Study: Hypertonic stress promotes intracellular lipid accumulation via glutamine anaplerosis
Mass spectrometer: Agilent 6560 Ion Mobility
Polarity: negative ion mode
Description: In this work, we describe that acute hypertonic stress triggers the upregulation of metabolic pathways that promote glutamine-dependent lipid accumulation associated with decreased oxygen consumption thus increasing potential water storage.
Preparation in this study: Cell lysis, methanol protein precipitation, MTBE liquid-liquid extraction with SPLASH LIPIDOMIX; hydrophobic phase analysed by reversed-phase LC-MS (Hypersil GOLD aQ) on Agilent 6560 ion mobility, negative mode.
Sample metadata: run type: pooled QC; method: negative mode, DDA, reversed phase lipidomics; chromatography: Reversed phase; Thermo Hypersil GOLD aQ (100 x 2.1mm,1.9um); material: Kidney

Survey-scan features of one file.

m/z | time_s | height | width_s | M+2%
387.201 | 454 | 4.9e3 | 22 | -
431.227 | 454 | 4.3e3 | 26 | -
465.017 | 454 | 3.4e3 | 64 | -
423.384 | 455 | 5.8e3 | 13 | -
489.273 | 455 | 5.2e3 | 26 | -
508.341 | 455 | 3.7e3 | 13 | -
401.009 | 456 | 3.4e3 | 40 | -
455.015 | 457 | 3.9e3 | 99 | -
319.264 | 461 | 7.0e3 | 11 | -
547.026 | 462 | 3.3e3 | 91 | -
281.003 | 462 | 3.3e3 | 23 | -
319.002 | 463 | 3.6e3 | 21 | -
325.274 | 463 | 5.0e3 | 13 | -
648.425 | 467 | 4.3e3 | 10 | -
465.431 | 470 | 9.5e3 | 11 | -
146.966 | 470 | 3.7e3 | 59 | -
508.341 | 472 | 6.7e3 | 10 | -
281.000 | 472 | 3.5e3 | 59 | -
433.013 | 474 | 3.7e3 | 72 | -
373.008 | 475 | 3.3e3 | 38 | -
487.021 | 480 | 3.9e3 | 41 | -
453.394 | 481 | 4.3e3 | 14 | -
329.160 | 482 | 3.4e3 | 31 | -
648.425 | 483 | 5.6e3 | 11 | -
325.185 | 485 | 9.0e3 | 10 | -
265.148 | 485 | 3.3e3 | 11 | -
165.019 | 486 | 8.7e3 | 9 | -
311.169 | 486 | 8.4e3 | 9 | -
185.028 | 486 | 7.5e3 | 9 | -
231.087 | 486 | 3.6e3 | 14 | -
345.155 | 486 | 3.6e3 | 10 | -
139.006 | 486 | 3.5e3 | 10 | -
389.269 | 490 | 4.9e3 | 10 | -
579.031 | 492 | 3.6e3 | 10 | -
560.372 | 495 | 7.5e3 | 10 | -
192.990 | 496 | 3.4e3 | 75 | -
495.023 | 497 | 3.5e3 | 29 | -
323.009 | 500 | 3.6e3 | 34 | -
341.004 | 501 | 4.3e3 | 37 | -
319.003 | 501 | 3.8e3 | 33 | -
339.008 | 501 | 3.3e3 | 152 | -
915.597 | 502 | 6.5e3 | 9 | 24
495.441 | 505 | 3.4e3 | 15 | -
582.414 | 508 | 8.6e3 | 11 | -
226.995 | 510 | 3.3e3 | 39 | -
319.003 | 511 | 3.7e3 | 34 | -
165.041 | 512 | 7.7e3 | 12 | -
239.059 | 512 | 3.6e3 | 13 | -
401.007 | 512 | 3.4e3 | 7 | -
383.014 | 513 | 3.5e3 | 7 | -
309.001 | 515 | 4.0e3 | 35 | -
259.001 | 515 | 4.0e3 | 96 | -
291.006 | 516 | 4.1e3 | 31 | -
494.360 | 516 | 3.5e3 | 11 | -
808.534 | 516 | 4.7e3 | 22 | -
269.002 | 520 | 3.3e3 | 52 | -
695.636 | 525 | 3.4e3 | 7 | -
391.011 | 526 | 3.5e3 | 15 | -
469.022 | 527 | 3.4e3 | 22 | -
395.244 | 527 | 5.4e3 | 8 | -
593.405 | 527 | 3.8e3 | 13 | -
155.071 | 527 | 3.7e3 | 28 | -
1269.765 | 528 | 8.7e3 | 8 | 40
1286.757 | 528 | 4.8e3 | 8 | 37
431.227 | 528 | 3.4e3 | 15 | -
625.033 | 528 | 3.3e3 | 51 | -
311.169 | 530 | 7.1e3 | 10 | -
325.185 | 530 | 6.4e3 | 13 | -
185.027 | 531 | 6.7e3 | 8 | -
818.555 | 531 | 4.4e3 | 25 | -
459.229 | 531 | 3.7e3 | 17 | -
465.017 | 531 | 3.6e3 | 70 | -
165.019 | 531 | 8.5e3 | 8 | -
413.011 | 531 | 3.3e3 | 34 | -
113.061 | 532 | 7.7e3 | 24 | -
834.549 | 534 | 6.6e3 | 26 | -
399.011 | 534 | 4.2e3 | 29 | -
173.045 | 535 | 3.6e3 | 28 | -
286.995 | 540 | 3.8e3 | 10 | -
373.010 | 540 | 3.8e3 | 54 | -
299.002 | 541 | 3.6e3 | 8 | -
437.018 | 543 | 3.3e3 | 25 | -
289.010 | 543 | 3.7e3 | 21 | -
485.019 | 543 | 3.4e3 | 12 | -
144.992 | 545 | 5.5e3 | 23 | -
505.017 | 545 | 3.8e3 | 50 | -
321.012 | 545 | 3.8e3 | 29 | -
351.008 | 546 | 4.7e3 | 52 | -
176.998 | 546 | 3.5e3 | 36 | -
391.005 | 546 | 3.4e3 | 29 | -
497.021 | 546 | 3.3e3 | 20 | -
465.431 | 547 | 6.6e3 | 12 | -
241.008 | 547 | 3.8e3 | 39 | -
607.031 | 547 | 3.5e3 | 134 | -
433.014 | 548 | 3.8e3 | 31 | -
269.002 | 550 | 4.2e3 | 23 | -
415.013 | 550 | 3.6e3 | 12 | -
624.424 | 551 | 9.2e3 | 10 | -
830.595 | 552 | 3.5e3 | 24 | -
267.006 | 553 | 3.3e3 | 22 | -
363.009 | 555 | 4.0e3 | 61 | -
369.002 | 555 | 3.4e3 | 24 | -
677.434 | 555 | 9.6e3 | 10 | -
373.009 | 555 | 3.9e3 | 31 | -
242.988 | 555 | 3.6e3 | 33 | -
487.018 | 555 | 3.6e3 | 67 | -
515.015 | 555 | 3.4e3 | 25 | -
369.301 | 556 | 5.2e3 | 11 | -
254.987 | 556 | 3.7e3 | 9 | -
335.296 | 557 | 1.0e4 | 10 | -
453.014 | 557 | 3.5e3 | 55 | -
415.017 | 557 | 3.4e3 | 29 | -
331.002 | 558 | 3.7e3 | 5 | -
505.017 | 558 | 3.4e3 | 49 | -
264.992 | 559 | 3.6e3 | 15 | -
437.015 | 559 | 3.5e3 | 24 | -
536.372 | 560 | 5.4e3 | 10 | -
813.598 | 560 | 5.1e3 | 9 | -
405.014 | 560 | 4.2e3 | 142 | -
286.999 | 560 | 3.8e3 | 22 | -
447.018 | 560 | 3.5e3 | 99 | -
829.593 | 561 | 7.8e3 | 20 | -
319.001 | 561 | 4.2e3 | 18 | -
308.996 | 561 | 3.8e3 | 7 | -
519.024 | 561 | 3.3e3 | 31 | -
399.012 | 562 | 4.1e3 | 21 | -
355.013 | 562 | 3.7e3 | 40 | -
284.999 | 562 | 3.6e3 | 21 | -
329.004 | 562 | 3.6e3 | 33 | -
359.003 | 562 | 3.4e3 | 21 | -
529.027 | 562 | 3.3e3 | 54 | -
371.011 | 562 | 3.3e3 | 23 | -
301.005 | 563 | 3.8e3 | 64 | -
465.018 | 563 | 3.6e3 | 21 | -
269.002 | 564 | 4.9e3 | 41 | -
455.016 | 564 | 3.9e3 | 53 | -
401.009 | 564 | 3.8e3 | 40 | -
363.289 | 564 | 3.7e3 | 6 | -
431.012 | 564 | 3.5e3 | 21 | -
361.010 | 564 | 3.4e3 | 35 | -
631.032 | 564 | 3.3e3 | 33 | -
471.013 | 564 | 3.3e3 | 68 | -
562.388 | 565 | 6.3e3 | 21 | -
226.997 | 565 | 5.1e3 | 31 | -
323.011 | 565 | 3.8e3 | 44 | -
383.014 | 565 | 3.7e3 | 76 | -
343.004 | 565 | 3.4e3 | 15 | -
820.568 | 566 | 4.2e3 | 19 | -
192.991 | 566 | 4.1e3 | 134 | -
307.002 | 566 | 4.1e3 | 95 | -
355.016 | 567 | 3.7e3 | 34 | -
621.031 | 567 | 3.4e3 | 59 | -
469.022 | 568 | 3.4e3 | 24 | -
605.030 | 570 | 3.5e3 | 40 | -
627.031 | 571 | 3.5e3 | 129 | -
319.005 | 571 | 3.5e3 | 12 | -
513.017 | 571 | 3.4e3 | 21 | -
501.022 | 571 | 3.4e3 | 81 | -
687.036 | 571 | 3.4e3 | 42 | -
155.071 | 571 | 3.4e3 | 37 | -
739.043 | 571 | 3.3e3 | 82 | -
329.161 | 572 | 3.4e3 | 18 | -
509.021 | 572 | 3.3e3 | 102 | -
862.581 | 573 | 6.8e3 | 16 | -
495.442 | 573 | 6.2e3 | 15 | -
297.153 | 573 | 5.6e3 | 7 | -
431.228 | 573 | 4.9e3 | 11 | -
715.456 | 573 | 4.4e3 | 8 | -
489.273 | 573 | 4.4e3 | 13 | -
778.503 | 573 | 4.1e3 | 15 | -
593.513 | 573 | 4.1e3 | 17 | -
339.199 | 573 | 4.0e3 | 5 | -
185.081 | 573 | 3.7e3 | 13 | -
780.515 | 573 | 3.5e3 | 9 | -
403.197 | 573 | 3.5e3 | 9 | -
113.061 | 574 | 1.0e4 | 16 | -
666.511 | 574 | 6.2e3 | 9 | -
459.229 | 574 | 5.3e3 | 11 | -
553.483 | 574 | 4.7e3 | 10 | -
417.300 | 574 | 4.3e3 | 5 | -
567.498 | 574 | 4.0e3 | 9 | -
357.189 | 574 | 3.9e3 | 11 | -
345.156 | 574 | 3.8e3 | 15 | -
373.185 | 574 | 3.8e3 | 10 | -
445.243 | 574 | 3.6e3 | 10 | -
461.238 | 574 | 3.4e3 | 14 | -
565.518 | 574 | 3.4e3 | 15 | -
165.019 | 575 | 1.0e4 | 11 | -
1253.770 | 575 | 8.1e3 | 9 | 34
265.148 | 575 | 6.2e3 | 7 | -
765.472 | 575 | 6.0e3 | 6 | -
917.540 | 575 | 5.8e3 | 9 | -
846.585 | 575 | 5.4e3 | 12 | -
689.438 | 575 | 5.3e3 | 6 | -
762.508 | 575 | 4.7e3 | 13 | -
139.007 | 575 | 4.4e3 | 13 | -
901.544 | 575 | 4.1e3 | 13 | -
789.543 | 575 | 3.7e3 | 17 | -
397.208 | 575 | 3.6e3 | 8 | -
693.033 | 575 | 3.3e3 | 39 | -
